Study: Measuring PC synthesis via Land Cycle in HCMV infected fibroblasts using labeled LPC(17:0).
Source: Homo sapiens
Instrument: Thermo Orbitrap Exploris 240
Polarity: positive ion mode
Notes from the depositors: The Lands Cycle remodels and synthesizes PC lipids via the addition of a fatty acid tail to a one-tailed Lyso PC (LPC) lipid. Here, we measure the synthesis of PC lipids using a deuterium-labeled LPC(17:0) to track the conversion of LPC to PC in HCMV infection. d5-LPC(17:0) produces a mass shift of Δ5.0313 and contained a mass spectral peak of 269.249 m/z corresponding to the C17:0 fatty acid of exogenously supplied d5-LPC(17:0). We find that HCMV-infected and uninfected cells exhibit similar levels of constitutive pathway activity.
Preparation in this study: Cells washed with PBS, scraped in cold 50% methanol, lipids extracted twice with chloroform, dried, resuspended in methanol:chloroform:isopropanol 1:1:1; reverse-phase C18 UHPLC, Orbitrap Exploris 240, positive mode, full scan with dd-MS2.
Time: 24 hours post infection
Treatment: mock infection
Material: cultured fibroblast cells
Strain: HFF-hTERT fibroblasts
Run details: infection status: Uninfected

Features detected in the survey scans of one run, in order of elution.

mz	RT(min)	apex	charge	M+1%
1312.0582	1.52	2.2e5	-	-
726.4799	1.52	1.5e5	1	33
1302.1472	1.52	1.4e5	-	-
904.3493	1.52	1.1e5	-	-
486.6579	1.52	9.4e4	-	-
1022.2637	1.52	8.5e4	-	-
1299.1884	1.52	8.0e4	-	-
809.4238	1.52	7.5e4	-	-
773.5663	1.52	7.4e4	-	-
494.6462	1.52	7.1e4	-	-
1300.6323	1.52	6.8e4	-	-
1316.0519	1.52	6.6e4	-	-
794.4674	1.52	6.0e4	-	-
871.3759	1.52	5.9e4	-	-
575.6296	1.52	5.4e4	-	-
432.2802	1.52	5.1e4	-	-
1427.9761	1.52	4.7e4	-	-
988.2921	1.52	4.6e4	-	-
604.5722	1.54	2.1e5	-	-
1304.0701	1.54	2.1e5	-	-
836.4055	1.54	1.2e5	-	-
952.3229	1.54	1.0e5	-	-
353.2222	1.54	1.0e5	-	-
335.1059	1.54	8.8e4	-	-
1364.0256	1.54	8.7e4	-	-
1076.2288	1.54	8.4e4	-	-
520.1687	1.54	7.5e4	-	-
556.6423	1.54	6.2e4	-	-
1485.9340	1.54	6.1e4	-	-
544.6166	1.54	6.1e4	-	-
314.7792	1.54	5.6e4	-	-
626.6266	1.54	5.5e4	-	-
1483.9368	1.54	5.5e4	-	-
1292.1615	1.54	5.4e4	-	-
558.6393	1.54	4.9e4	-	-
1016.2725	1.55	2.1e5	-	-
768.5364	1.55	1.7e5	-	-
256.8206	1.55	1.6e5	-	-
610.5632	1.55	1.5e5	-	-
1296.1566	1.55	1.4e5	-	-
1072.2342	1.55	8.4e4	-	-
1136.1838	1.55	7.4e4	-	-
602.5751	1.55	7.2e4	-	-
1041.2953	1.55	7.0e4	-	-
1423.9811	1.55	6.4e4	-	-
809.4603	1.55	6.4e4	-	-
217.1047	1.55	6.3e4	-	-
1078.2261	1.55	6.3e4	-	-
560.6365	1.55	5.7e4	-	-
1271.3791	1.55	5.5e4	-	-
564.3587	1.55	5.1e4	-	-
402.8244	1.55	5.0e4	-	-
691.5465	1.55	4.8e4	-	-
722.4859	1.56	1.8e5	-	-
1299.1148	1.56	1.3e5	-	-
670.5188	1.56	9.7e4	-	-
792.4701	1.56	9.0e4	-	-
783.4770	1.56	8.9e4	-	-
957.3152	1.56	8.0e4	-	-
870.3772	1.56	6.2e4	-	-
616.5979	1.56	6.0e4	-	-
1479.9429	1.56	5.9e4	-	-
1335.0826	1.56	5.7e4	-	-
968.3432	1.56	5.4e4	-	-
500.6809	1.56	5.4e4	-	-
636.6555	1.56	5.1e4	-	-
229.1046	1.58	2.0e5	-	-
257.0995	1.58	6.9e4	-	-
800.5018	1.58	5.9e4	-	-
676.5532	1.58	5.1e4	-	-
442.7223	1.58	4.9e4	-	-
498.6839	1.58	4.7e4	-	-
309.1267	1.59	7.3e4	-	-
370.2951	1.59	7.2e4	-	-
674.5562	1.59	6.6e4	-	-
382.7668	1.59	5.2e4	-	-
1330.1259	1.59	5.1e4	-	-
356.2794	1.61	4.7e5	-	-
201.0905	1.61	1.4e5	-	-
226.9515	1.61	8.2e4	-	-
209.0784	1.61	6.3e4	-	-
820.5595	1.61	5.6e4	-	-
811.4573	1.61	5.1e4	-	-
1425.9772	1.61	5.0e4	-	-
702.6456	1.61	4.7e4	-	-
245.0973	1.62	1.2e5	-	-
217.1070	1.62	7.3e4	-	-
684.5852	1.62	5.6e4	-	-
732.5150	1.62	5.1e4	-	-
568.6682	1.62	4.8e4	-	-
389.1142	1.63	7.9e4	-	-
790.4733	1.63	7.6e4	-	-
223.0940	1.63	7.2e4	-	-
807.4632	1.63	6.7e4	-	-
215.1061	1.63	6.7e4	-	-
788.4763	1.63	5.9e4	-	-
369.1279	1.63	5.6e4	-	-
329.1933	1.63	5.5e4	-	-
244.1010	1.63	5.4e4	-	-
750.5754	1.63	5.2e4	-	-
